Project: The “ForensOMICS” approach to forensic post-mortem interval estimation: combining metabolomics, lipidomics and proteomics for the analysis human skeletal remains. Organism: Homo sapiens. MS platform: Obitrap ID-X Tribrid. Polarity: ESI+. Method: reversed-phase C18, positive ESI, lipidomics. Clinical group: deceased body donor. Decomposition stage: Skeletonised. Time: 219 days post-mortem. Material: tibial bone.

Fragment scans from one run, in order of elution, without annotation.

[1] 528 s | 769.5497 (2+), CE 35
133.086 [79]; 173.459 [100]; 177.112 [33]; 221.139 [22]; 229.652 [11]; 283.176 [8]; 385.369 [10]; 391.185 [8]; 606.683 [9]; 761.539 [10]; 769.547 [13]; 1257.915 [9]; 1287.017 [9]; 1413.064 [8]

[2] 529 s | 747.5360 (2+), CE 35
133.086 [80]; 134.089 [13]; 147.347 [13]; 147.358 [27]; 165.091 [15]; 173.463 [53]; 177.112 [24]; 319.312 [100]; 320.315 [96]; 321.291 [17]; 469.367 [16]; 607.568 [99]; 740.021 [14]; 749.690 [13]

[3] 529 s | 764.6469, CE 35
179.220 [14]; 222.136 [15]; 251.861 [14]; 287.995 [15]; 305.926 [14]; 330.700 [15]; 424.033 [14]; 435.417 [19]; 465.359 [17]; 492.937 [14]; 493.392 [21]; 575.508 [21]; 746.704 [100]; 764.648 [36]

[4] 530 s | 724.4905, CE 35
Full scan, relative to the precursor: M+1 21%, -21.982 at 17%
343.059 [17]; 399.122 [25]; 455.186 [33]; 511.204 [3]; 511.248 [100]; 567.311 [38]; 623.375 [26]; 679.438 [7]

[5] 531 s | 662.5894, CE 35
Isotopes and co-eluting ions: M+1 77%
173.460 [6]; 644.574 [1]; 662.589 [100]

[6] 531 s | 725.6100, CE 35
89.060 [48]; 133.087 [32]; 177.114 [11]; 343.059 [12]; 344.062 [11]; 399.123 [17]; 400.126 [16]; 455.186 [17]; 456.189 [24]; 511.249 [43]; 512.252 [100]; 567.312 [12]; 568.315 [38]; 624.378 [31]

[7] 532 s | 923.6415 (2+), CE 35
152.666 [19]; 173.456 [100]; 173.465 [77]; 173.491 [20]; 247.520 [17]; 260.456 [19]; 432.843 [21]; 1444.050 [21]

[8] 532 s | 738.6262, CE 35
95.086 [15]; 109.101 [45]; 121.101 [20]; 224.141 [17]; 279.214 [16]; 354.958 [18]; 439.342 [70]; 455.181 [20]; 465.358 [100]; 467.374 [76]; 493.390 [56]; 511.246 [36]; 549.490 [98]; 738.616 [29]

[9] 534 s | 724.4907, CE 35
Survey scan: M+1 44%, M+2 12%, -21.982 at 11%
343.059 [14]; 399.122 [20]; 455.186 [32]; 511.248 [100]; 567.311 [42]; 623.375 [31]; 679.438 [8]

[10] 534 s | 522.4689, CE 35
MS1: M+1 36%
504.458 [94]; 522.468 [100]

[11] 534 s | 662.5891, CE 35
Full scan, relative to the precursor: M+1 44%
147.359 [2]; 173.456 [2]; 173.465 [2]; 644.575 [1]; 662.588 [100]

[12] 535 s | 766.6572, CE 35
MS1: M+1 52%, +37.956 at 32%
95.086 [56]; 110.857 [61]; 134.095 [51]; 135.117 [58]; 165.091 [100]; 185.098 [64]; 189.889 [63]; 205.049 [65]; 255.287 [80]; 267.180 [67]; 304.700 [71]; 493.390 [100]

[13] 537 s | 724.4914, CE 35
89.060 [4]; 95.086 [3]; 133.087 [3]; 305.081 [3]; 343.059 [9]; 369.356 [11]; 399.123 [15]; 455.186 [29]; 511.248 [100]; 567.311 [39]; 623.375 [27]; 679.436 [6]

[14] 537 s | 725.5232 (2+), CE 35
133.086 [39]; 147.352 [18]; 147.361 [24]; 147.372 [12]; 147.380 [11]; 165.091 [40]; 173.461 [66]; 369.353 [14]; 429.374 [100]; 430.378 [14]; 447.385 [41]; 709.611 [11]; 727.618 [65]; 799.142 [11]

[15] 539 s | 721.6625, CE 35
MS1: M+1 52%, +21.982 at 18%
165.093 [6]; 293.269 [3]; 293.298 [100]; 721.665 [10]

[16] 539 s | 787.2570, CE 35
86.096 [6]; 125.000 [6]; 184.074 [100]

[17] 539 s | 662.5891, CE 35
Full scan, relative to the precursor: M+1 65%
89.060 [1]; 644.580 [2]; 662.588 [100]

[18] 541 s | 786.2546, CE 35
165.091 [32]; 178.100 [26]; 184.074 [100]; 189.078 [27]; 203.235 [26]; 223.064 [33]; 239.096 [28]; 285.011 [38]; 295.164 [33]; 312.861 [31]; 355.071 [60]; 358.312 [69]; 359.030 [60]; 429.090 [59]

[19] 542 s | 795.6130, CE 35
127.933 [11]; 172.995 [13]; 191.153 [16]; 233.753 [15]; 265.272 [20]; 285.285 [14]; 319.310 [17]; 420.687 [16]; 647.308 [18]; 684.763 [16]; 693.935 [16]; 795.617 [100]

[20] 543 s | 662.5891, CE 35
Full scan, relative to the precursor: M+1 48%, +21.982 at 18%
173.460 [3]; 644.579 [2]; 662.589 [100]

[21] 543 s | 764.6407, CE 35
109.101 [10]; 233.153 [11]; 264.269 [100]; 282.280 [19]; 284.890 [9]; 335.344 [17]; 336.346 [13]; 448.818 [11]; 465.358 [13]; 467.376 [21]; 478.982 [10]; 491.375 [29]; 575.506 [22]; 746.705 [29]

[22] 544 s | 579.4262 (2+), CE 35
121.101 [12]; 133.086 [63]; 173.459 [100]; 177.112 [30]; 208.207 [19]; 221.139 [14]; 225.091 [32]; 226.095 [11]; 227.108 [17]; 251.108 [21]; 345.504 [10]; 370.073 [11]; 562.559 [19]; 983.665 [13]

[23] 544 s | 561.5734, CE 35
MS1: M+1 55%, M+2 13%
543.562 [8]; 561.573 [100]

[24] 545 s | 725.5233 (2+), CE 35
133.086 [86]; 165.091 [18]; 173.462 [100]; 177.112 [39]; 221.139 [27]; 279.232 [13]; 341.343 [23]; 353.218 [9]; 385.369 [12]; 429.375 [37]; 602.064 [9]; 916.569 [13]; 1106.628 [9]; 1314.816 [9]

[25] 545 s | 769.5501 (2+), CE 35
133.086 [69]; 138.991 [8]; 173.453 [24]; 173.463 [100]; 177.112 [42]; 177.120 [9]; 221.139 [22]; 254.520 [8]; 323.093 [11]; 385.369 [15]; 429.374 [19]; 639.295 [9]; 1036.771 [12]; 1301.923 [12]

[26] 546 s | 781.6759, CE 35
161.948 [11]; 246.801 [13]; 292.857 [13]; 378.158 [11]; 419.859 [13]; 457.062 [13]; 482.392 [17]; 487.363 [14]; 542.113 [12]; 621.215 [12]; 639.796 [13]; 760.058 [14]; 763.672 [16]; 781.681 [100]

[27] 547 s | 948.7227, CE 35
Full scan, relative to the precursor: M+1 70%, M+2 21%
98.136 [17]; 133.086 [100]; 136.871 [17]; 205.169 [25]; 250.980 [25]; 272.157 [27]; 288.807 [23]; 476.285 [29]; 701.977 [31]; 710.752 [28]

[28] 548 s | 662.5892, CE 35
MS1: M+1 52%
96.862 [1]; 121.061 [1]; 277.872 [1]; 543.432 [1]; 644.580 [1]; 662.589 [100]

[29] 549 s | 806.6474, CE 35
89.060 [53]; 108.007 [50]; 133.086 [80]; 146.966 [76]; 165.092 [95]; 165.179 [76]; 171.814 [71]; 265.996 [85]; 456.062 [83]; 457.808 [99]; 702.440 [100]

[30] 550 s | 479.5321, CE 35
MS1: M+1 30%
173.464 [2]; 479.531 [100]

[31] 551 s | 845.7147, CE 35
104.866 [23]; 109.126 [24]; 124.006 [32]; 133.101 [36]; 137.120 [33]; 196.144 [39]; 293.023 [38]; 318.170 [38]; 334.242 [52]; 335.245 [46]; 520.511 [100]; 603.488 [63]; 604.288 [42]; 604.486 [96]

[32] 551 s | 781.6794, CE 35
87.876 [29]; 90.937 [32]; 91.049 [27]; 150.873 [46]; 278.971 [60]; 339.290 [68]; 482.393 [100]; 671.567 [61]; 688.985 [67]

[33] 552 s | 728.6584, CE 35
89.060 [3]; 95.086 [4]; 165.093 [42]; 252.271 [8]; 263.203 [5]; 264.271 [5]; 282.282 [100]; 300.293 [27]; 682.629 [5]; 692.614 [6]; 710.624 [33]

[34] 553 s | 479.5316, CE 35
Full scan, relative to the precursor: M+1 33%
173.458 [1]; 479.531 [100]

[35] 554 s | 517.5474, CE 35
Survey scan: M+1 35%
173.460 [1]; 517.547 [100]

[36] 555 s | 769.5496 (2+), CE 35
133.024 [12]; 133.086 [71]; 147.343 [19]; 147.353 [30]; 147.363 [38]; 147.372 [14]; 147.382 [18]; 159.101 [12]; 173.459 [100]; 177.113 [41]; 221.139 [36]; 221.166 [13]; 341.343 [20]; 520.284 [16]

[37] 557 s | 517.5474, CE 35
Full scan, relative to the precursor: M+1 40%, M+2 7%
173.462 [2]; 517.547 [100]

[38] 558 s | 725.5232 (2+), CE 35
133.086 [100]; 147.351 [11]; 147.360 [18]; 147.371 [11]; 165.091 [11]; 173.461 [46]; 177.113 [47]; 221.139 [27]; 341.343 [16]; 453.359 [50]; 535.457 [15]; 551.504 [20]; 917.570 [11]; 1169.848 [12]

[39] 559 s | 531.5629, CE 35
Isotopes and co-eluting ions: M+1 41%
212.935 [1]; 231.931 [1]; 531.563 [100]

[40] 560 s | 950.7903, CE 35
114.058 [24]; 122.843 [25]; 152.099 [28]; 237.176 [32]; 429.374 [81]; 432.453 [32]; 441.338 [59]; 493.390 [100]; 523.100 [37]; 533.420 [48]; 603.532 [96]; 614.494 [37]; 615.502 [54]

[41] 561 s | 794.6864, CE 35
101.108 [30]; 137.035 [39]; 146.967 [53]; 165.091 [58]; 173.970 [40]; 179.877 [44]; 310.368 [49]; 353.076 [55]; 603.475 [49]; 794.693 [100]

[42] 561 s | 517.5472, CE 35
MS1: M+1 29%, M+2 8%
173.463 [3]; 517.547 [100]

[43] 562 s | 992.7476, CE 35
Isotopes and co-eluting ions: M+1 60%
108.135 [52]; 165.018 [76]; 168.859 [74]; 225.882 [82]; 333.865 [75]; 338.047 [76]; 340.059 [97]; 346.790 [76]; 394.041 [87]; 580.796 [87]; 808.613 [88]; 811.960 [86]; 859.331 [87]; 921.046 [100]

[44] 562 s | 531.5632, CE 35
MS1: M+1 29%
74.108 [1]; 80.079 [1]; 85.047 [1]; 107.049 [1]; 245.181 [1]; 531.563 [100]

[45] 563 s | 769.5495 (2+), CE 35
133.086 [100]; 173.462 [88]; 177.113 [46]; 221.139 [24]; 229.653 [9]; 265.165 [15]; 283.176 [10]; 341.342 [9]; 385.369 [14]; 761.033 [11]; 769.556 [22]; 1092.679 [12]; 1124.827 [12]; 1168.862 [9]

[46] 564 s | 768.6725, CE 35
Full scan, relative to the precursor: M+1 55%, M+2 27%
89.059 [35]; 96.043 [35]; 148.814 [52]; 149.952 [52]; 332.848 [69]; 423.662 [68]; 494.397 [74]; 529.417 [88]; 530.420 [100]; 579.528 [78]

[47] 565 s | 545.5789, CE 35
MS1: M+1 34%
78.055 [1]; 116.953 [1]; 173.012 [1]; 302.892 [1]; 425.994 [1]; 545.579 [100]

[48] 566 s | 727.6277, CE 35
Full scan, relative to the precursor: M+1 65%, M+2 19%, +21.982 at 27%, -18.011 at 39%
123.082 [9]; 163.113 [9]; 165.093 [25]; 251.167 [19]; 413.308 [13]; 425.310 [14]; 429.378 [17]; 431.321 [15]; 443.321 [7]; 663.615 [13]; 681.625 [27]; 691.610 [33]; 709.621 [100]; 727.632 [49]

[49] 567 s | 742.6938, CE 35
109.101 [5]; 165.091 [13]; 263.201 [16]; 264.204 [8]; 429.373 [6]; 458.336 [5]; 468.377 [5]; 530.503 [6]; 678.629 [6]; 679.604 [10]; 688.612 [5]; 696.641 [12]; 706.623 [16]; 724.634 [100]

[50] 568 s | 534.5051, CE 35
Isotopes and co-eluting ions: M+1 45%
89.060 [1]; 133.086 [1]; 516.536 [1]; 534.505 [100]

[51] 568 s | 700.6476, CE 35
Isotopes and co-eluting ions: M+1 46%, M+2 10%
81.071 [5]; 95.086 [5]; 252.271 [7]; 264.271 [23]; 265.255 [9]; 282.282 [47]; 300.293 [13]; 646.621 [11]; 664.631 [27]; 682.642 [100]; 700.652 [21]

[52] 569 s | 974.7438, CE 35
102.057 [12]; 137.982 [17]; 160.164 [16]; 191.222 [19]; 199.969 [21]; 264.269 [100]; 355.817 [20]; 545.507 [43]; 546.508 [82]; 604.969 [24]; 614.629 [34]; 632.634 [30]; 821.543 [22]; 853.078 [25]

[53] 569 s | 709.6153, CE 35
327.082 [16]; 383.146 [26]; 384.149 [18]; 425.310 [12]; 439.208 [25]; 440.212 [48]; 495.272 [38]; 496.275 [95]; 551.333 [14]; 552.337 [55]; 608.401 [72]; 664.465 [100]; 691.611 [21]; 709.622 [57]

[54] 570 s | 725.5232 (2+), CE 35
133.086 [100]; 134.089 [14]; 173.460 [88]; 177.112 [51]; 221.139 [17]; 309.191 [11]; 369.354 [29]; 391.305 [15]; 402.339 [14]; 444.386 [32]; 535.452 [17]; 708.639 [35]; 717.508 [12]; 718.019 [12]

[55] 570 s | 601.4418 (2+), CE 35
133.086 [78]; 147.352 [14]; 147.357 [23]; 147.363 [18]; 147.387 [13]; 173.463 [100]; 177.113 [22]; 221.139 [18]; 262.254 [20]; 291.021 [13]; 318.577 [12]; 592.272 [13]; 621.106 [12]; 751.342 [13]

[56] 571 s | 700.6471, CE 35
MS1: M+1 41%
81.071 [5]; 83.086 [4]; 95.086 [6]; 252.271 [8]; 254.287 [4]; 264.271 [27]; 265.255 [10]; 282.282 [49]; 300.293 [13]; 376.326 [12]; 646.620 [11]; 664.631 [24]; 682.642 [100]; 700.651 [21]

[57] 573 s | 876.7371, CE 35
133.086 [100]; 177.112 [36]; 184.871 [23]; 189.112 [28]; 267.213 [23]; 293.211 [30]; 313.310 [28]; 371.909 [22]; 432.008 [26]; 603.463 [39]; 605.324 [28]; 615.287 [27]; 836.263 [25]; 859.642 [26]

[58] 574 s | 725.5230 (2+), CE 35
133.086 [68]; 134.089 [12]; 173.462 [100]; 177.112 [36]; 199.125 [10]; 221.139 [18]; 341.342 [10]; 342.345 [13]; 369.353 [15]; 402.338 [35]; 708.653 [15]; 815.069 [9]; 987.904 [10]; 1213.877 [12]

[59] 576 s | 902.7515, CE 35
111.897 [25]; 133.086 [42]; 251.106 [29]; 264.767 [30]; 293.212 [100]; 387.209 [44]; 425.062 [32]; 524.882 [39]; 575.504 [33]; 631.496 [71]; 699.294 [35]

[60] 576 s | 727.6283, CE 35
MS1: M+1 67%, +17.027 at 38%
89.060 [8]; 95.086 [5]; 135.081 [6]; 165.093 [42]; 191.108 [5]; 205.124 [6]; 381.329 [6]; 413.304 [11]; 429.378 [100]; 447.389 [11]; 681.625 [11]; 691.609 [12]; 709.620 [36]; 727.632 [34]

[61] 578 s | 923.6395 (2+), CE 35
173.453 [19]; 173.463 [100]; 174.023 [8]; 174.066 [7]; 178.331 [7]; 185.863 [7]; 197.082 [10]; 204.376 [7]; 205.123 [7]; 211.261 [7]; 238.424 [8]; 446.010 [9]; 1263.697 [9]; 1630.392 [10]

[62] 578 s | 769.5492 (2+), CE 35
133.086 [100]; 173.457 [86]; 173.466 [39]; 177.112 [47]; 221.139 [30]; 308.274 [11]; 341.344 [13]; 385.370 [18]; 400.590 [11]; 441.283 [21]; 677.533 [42]; 752.120 [11]; 761.537 [14]; 1080.800 [10]

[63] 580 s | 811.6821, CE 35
95.086 [15]; 188.120 [14]; 227.129 [21]; 237.884 [15]; 264.269 [100]; 265.272 [45]; 370.061 [17]; 413.954 [18]; 490.895 [17]; 512.404 [35]; 619.625 [19]; 631.624 [80]; 649.638 [24]; 800.334 [17]

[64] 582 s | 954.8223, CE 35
587.224 [100]; 632.562 [92]; 661.080 [89]; 844.857 [81]; 849.888 [88]; 945.985 [91]

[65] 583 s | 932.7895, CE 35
109.101 [42]; 109.924 [32]; 127.041 [36]; 219.152 [47]; 229.749 [44]; 268.980 [51]; 410.832 [47]; 529.479 [53]; 603.533 [66]; 615.497 [100]; 617.515 [81]; 619.531 [66]; 773.632 [62]; 798.232 [55]

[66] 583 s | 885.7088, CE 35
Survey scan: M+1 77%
146.060 [25]; 158.060 [80]; 159.952 [6]; 165.091 [18]; 172.864 [6]; 175.087 [27]; 178.843 [6]; 294.280 [22]; 343.920 [7]; 359.985 [8]; 439.334 [100]; 457.345 [60]; 867.688 [13]; 885.696 [16]

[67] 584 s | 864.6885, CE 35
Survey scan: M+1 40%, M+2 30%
95.086 [62]; 121.101 [61]; 133.086 [80]; 177.113 [100]; 177.163 [54]; 187.075 [58]; 225.092 [85]; 320.903 [71]; 434.492 [55]; 497.765 [63]; 509.019 [61]; 550.810 [70]; 636.269 [55]; 676.367 [55]

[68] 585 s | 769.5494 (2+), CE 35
133.086 [100]; 167.492 [13]; 173.455 [86]; 173.465 [94]; 174.905 [13]; 177.112 [46]; 221.139 [26]; 761.035 [17]; 769.550 [38]; 865.092 [13]; 915.705 [13]; 1049.660 [15]; 1114.746 [13]; 1190.761 [14]

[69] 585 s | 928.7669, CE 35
112.098 [33]; 114.068 [29]; 120.127 [31]; 143.176 [35]; 173.096 [34]; 227.201 [42]; 263.223 [43]; 293.212 [100]; 380.069 [46]; 426.755 [36]; 471.902 [51]; 491.881 [46]; 629.480 [86]; 631.495 [48]

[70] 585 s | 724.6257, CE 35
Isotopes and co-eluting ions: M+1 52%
89.060 [22]; 147.118 [23]; 149.134 [16]; 246.819 [15]; 369.356 [100]; 420.012 [14]; 560.533 [16]; 583.978 [16]; 724.633 [36]

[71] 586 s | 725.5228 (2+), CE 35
133.086 [74]; 147.342 [26]; 147.353 [48]; 147.363 [57]; 147.373 [31]; 173.456 [100]; 173.466 [47]; 177.113 [43]; 189.579 [22]; 235.098 [47]; 369.354 [38]; 388.193 [27]; 709.612 [28]; 1444.666 [26]

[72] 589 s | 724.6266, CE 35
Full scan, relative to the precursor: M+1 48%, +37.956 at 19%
89.060 [70]; 133.087 [51]; 134.125 [30]; 146.150 [30]; 165.092 [50]; 180.952 [35]; 296.261 [100]; 363.890 [45]; 369.355 [69]; 403.045 [30]; 418.791 [31]; 530.178 [35]; 706.632 [93]

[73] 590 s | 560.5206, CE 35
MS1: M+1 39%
173.456 [3]; 173.466 [2]; 449.405 [1]; 542.441 [2]; 560.520 [100]

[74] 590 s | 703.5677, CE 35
85.102 [11]; 87.045 [19]; 89.060 [100]; 97.102 [5]; 117.092 [9]; 131.071 [4]; 133.087 [70]; 175.098 [5]; 177.114 [31]; 221.141 [12]; 243.153 [5]; 335.223 [23]; 686.519 [8]; 703.569 [68]

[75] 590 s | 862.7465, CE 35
133.086 [69]; 200.238 [79]; 265.098 [73]; 302.822 [69]; 309.975 [70]; 348.878 [79]; 453.526 [68]; 497.222 [88]; 541.025 [74]; 572.089 [75]; 706.725 [83]; 729.675 [79]; 805.219 [73]; 816.055 [100]

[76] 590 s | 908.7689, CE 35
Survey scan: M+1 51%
98.984 [1]; 100.076 [1]; 100.973 [2]; 100.977 [2]; 133.086 [1]; 158.118 [1]; 165.091 [1]; 176.128 [10]; 194.139 [22]; 256.095 [12]; 274.105 [13]; 524.137 [1]; 764.759 [1]; 908.769 [100]

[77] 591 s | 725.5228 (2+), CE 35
165.091 [12]; 173.455 [10]; 173.464 [13]; 197.081 [100]; 237.113 [9]; 279.160 [16]; 369.354 [10]; 370.357 [14]; 429.374 [17]; 447.385 [12]; 691.603 [20]; 709.614 [76]; 727.565 [36]; 727.633 [38]

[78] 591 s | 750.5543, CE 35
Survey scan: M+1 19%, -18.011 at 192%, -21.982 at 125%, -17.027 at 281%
131.032 [2]; 150.960 [2]; 327.080 [2]; 522.571 [2]; 579.360 [2]; 705.500 [15]; 709.381 [9]; 750.551 [100]

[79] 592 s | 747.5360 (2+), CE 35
173.464 [3]; 749.549 [100]; 749.610 [21]

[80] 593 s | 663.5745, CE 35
85.867 [3]; 98.984 [5]; 105.070 [3]; 251.048 [4]; 327.079 [34]; 354.287 [3]; 383.142 [47]; 385.702 [3]; 439.205 [63]; 495.267 [100]; 551.330 [65]; 607.392 [75]

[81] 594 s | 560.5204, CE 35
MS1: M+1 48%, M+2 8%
173.460 [3]; 449.403 [1]; 542.441 [1]; 560.520 [100]

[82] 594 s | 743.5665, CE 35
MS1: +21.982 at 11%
441.284 [52]; 651.519 [100]; 743.567 [26]

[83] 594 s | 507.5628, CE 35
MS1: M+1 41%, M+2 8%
173.462 [2]; 507.562 [100]

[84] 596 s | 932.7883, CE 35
94.126 [39]; 113.938 [49]; 211.805 [70]; 348.950 [90]; 360.111 [96]; 405.226 [73]; 525.518 [100]

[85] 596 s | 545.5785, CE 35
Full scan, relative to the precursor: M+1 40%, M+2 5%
545.479 [1]; 545.578 [100]; 545.677 [1]

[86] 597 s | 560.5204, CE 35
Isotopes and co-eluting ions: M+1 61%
107.933 [1]; 223.811 [1]; 303.894 [1]; 449.404 [1]; 536.555 [1]; 542.440 [2]; 560.520 [100]

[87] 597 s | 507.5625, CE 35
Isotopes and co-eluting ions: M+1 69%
89.060 [1]; 103.130 [1]; 133.086 [1]; 142.100 [1]; 195.102 [1]; 202.213 [1]; 215.252 [1]; 306.274 [1]; 322.798 [1]; 332.338 [1]; 504.013 [1]; 507.562 [100]

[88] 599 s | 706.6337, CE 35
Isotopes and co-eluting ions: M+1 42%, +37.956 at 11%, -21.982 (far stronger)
173.462 [4]; 706.634 [100]

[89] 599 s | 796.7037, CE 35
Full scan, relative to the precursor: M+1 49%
89.060 [48]; 105.077 [70]; 115.917 [60]; 126.907 [64]; 128.148 [71]; 134.089 [71]; 142.933 [80]; 170.121 [71]; 266.027 [93]; 280.189 [94]; 396.412 [100]; 404.396 [96]; 493.353 [97]; 763.153 [98]

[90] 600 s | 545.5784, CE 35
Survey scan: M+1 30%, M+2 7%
545.367 [1]; 545.478 [1]; 545.578 [100]; 545.678 [1]

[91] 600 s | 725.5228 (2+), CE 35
133.086 [65]; 134.089 [11]; 165.091 [9]; 173.458 [100]; 173.467 [13]; 177.112 [23]; 221.138 [17]; 370.115 [9]; 418.066 [9]; 432.823 [9]; 829.503 [9]; 1005.633 [9]; 1125.825 [9]; 1323.156 [9]
